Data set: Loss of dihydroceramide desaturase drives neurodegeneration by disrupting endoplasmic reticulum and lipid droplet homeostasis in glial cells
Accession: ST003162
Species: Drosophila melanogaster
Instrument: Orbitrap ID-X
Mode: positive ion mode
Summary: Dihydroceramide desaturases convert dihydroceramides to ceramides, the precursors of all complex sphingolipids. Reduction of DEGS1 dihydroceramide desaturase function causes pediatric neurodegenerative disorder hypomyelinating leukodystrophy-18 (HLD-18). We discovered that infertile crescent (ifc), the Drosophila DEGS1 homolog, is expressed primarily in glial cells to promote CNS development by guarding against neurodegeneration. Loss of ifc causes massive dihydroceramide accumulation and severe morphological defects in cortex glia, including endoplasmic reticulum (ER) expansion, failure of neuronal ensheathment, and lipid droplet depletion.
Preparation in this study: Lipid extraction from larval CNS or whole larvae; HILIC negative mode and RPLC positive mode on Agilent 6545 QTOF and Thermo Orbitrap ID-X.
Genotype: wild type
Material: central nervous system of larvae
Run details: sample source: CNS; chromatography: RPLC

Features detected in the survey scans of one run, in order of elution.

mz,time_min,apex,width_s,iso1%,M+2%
378.358,5.72,2.5e4,27,21,-
427.321,5.74,4.6e4,7,32,-
623.349,5.80,2.8e4,7,32,-
439.426,5.86,2.7e4,8,44,-
352.321,5.87,8.1e4,8,25,-
253.239,5.87,2.7e4,8,-,-
782.484,5.88,4.5e4,16,-,-
225.207,5.92,5.1e4,13,15,-
521.657,5.94,2.9e4,12,101,-
781.982,5.94,5.2e4,15,49,-
314.342,5.95,5.8e4,8,24,-
962.739,5.98,5.5e4,363,-,-
463.131,5.98,4.4e4,6,43,-
371.101,5.98,3.9e4,5,19,25
382.368,5.98,3.3e4,8,24,-
299.062,5.98,3.1e4,5,-,-
508.189,5.98,2.6e4,5,42,-
548.301,6.01,9.8e4,8,34,10
428.374,6.06,1.4e5,10,30,4
650.439,6.26,6.1e4,12,35,-
400.379,6.27,5.2e4,8,24,-
515.351,6.63,4.2e4,6,40,-
608.392,6.64,1.1e5,10,-,-
609.396,6.66,3.9e4,10,19,-
482.324,6.66,5.9e4,7,31,-
504.390,6.70,1.2e5,6,26,6
381.300,6.71,3.3e4,6,-,-
680.348,6.92,1.7e5,5,-,-
681.344,6.92,1.7e5,6,-,-
752.442,6.92,4.9e4,5,40,-
888.526,6.92,2.8e4,5,55,-
835.252,6.92,2.5e4,4,35,-
659.287,6.93,7.1e4,4,33,-
695.359,6.93,4.5e4,5,39,43
1318.661,6.93,2.9e4,4,66,-
702.494,6.96,1.1e5,5,43,10
674.463,6.96,7.9e4,5,49,15
984.721,7.11,4.6e4,335,-,-
273.955,7.11,4.0e4,228,-,-
1182.666,7.11,2.6e4,266,-,-
541.367,7.23,3.5e4,5,38,-
628.500,7.29,2.5e4,12,40,-
399.395,7.35,3.3e4,6,29,-
584.473,7.40,3.1e4,13,35,-
456.828,7.46,4.1e4,105,-,-
277.927,7.47,5.0e4,231,-,-
441.442,7.52,4.4e4,5,28,-
225.207,7.52,1.6e5,9,14,-
399.395,7.52,1.6e5,5,23,-
448.291,7.52,8.3e4,11,24,-
253.239,7.52,5.5e4,15,17,-
540.447,7.52,4.3e4,9,-,-
398.374,7.52,2.5e4,5,-,-
530.348,7.53,8.8e4,10,-,-
376.319,7.53,5.2e4,5,-,-
319.300,7.53,3.9e4,5,19,-
682.363,7.53,3.5e4,6,-,-
787.105,7.53,3.4e4,8,26,-
208.181,7.53,2.5e4,23,-,-
567.177,7.56,1.4e5,8,-,-
415.237,7.56,1.2e5,7,-,-
573.194,7.56,4.3e4,8,30,-
545.195,7.56,1.7e5,7,-,-
691.529,7.57,7.3e4,4,48,-
731.619,7.57,7.1e4,5,-,-
331.284,7.57,6.5e4,6,24,-
704.585,7.57,6.3e4,4,44,-
709.540,7.57,4.5e4,4,43,-
713.585,7.57,3.8e4,5,-,-
529.218,7.57,3.1e4,6,-,-
313.274,7.58,9.2e4,6,21,-
713.609,7.58,8.2e4,5,-,-
686.574,7.58,7.8e4,5,43,-
353.266,7.58,7.8e4,6,20,-
460.269,7.58,7.7e4,10,29,-
531.351,7.58,2.9e4,9,-,-
520.355,7.58,2.5e4,6,34,-
786.775,7.59,8.1e4,446,-,-
376.342,7.59,5.0e4,6,20,-
765.123,7.59,4.5e4,8,28,-
683.543,7.59,4.0e4,5,41,-
546.199,7.59,3.7e4,7,22,-
743.141,7.59,2.9e4,7,-,-
416.240,7.59,2.8e4,6,-,-
875.472,7.59,2.6e4,5,49,-
940.757,7.59,5.6e4,48,-,-
1138.703,7.59,4.2e4,18,-,-
568.181,7.59,3.6e4,8,-,-
635.165,7.59,2.9e4,8,-,-
496.421,7.66,3.3e4,160,30,-
1160.684,7.71,3.1e4,377,-,-
449.811,7.77,3.0e4,62,-,-
448.915,7.77,2.8e4,4,-,-
462.967,7.78,3.7e4,5,-,-
578.873,7.78,3.1e4,42,-,-
468.345,7.80,6.0e4,7,23,-
480.426,7.80,2.6e4,13,-,-
462.967,7.86,4.6e4,3,-,-
448.915,7.86,2.8e4,5,-,-
689.492,7.98,3.2e4,6,79,-
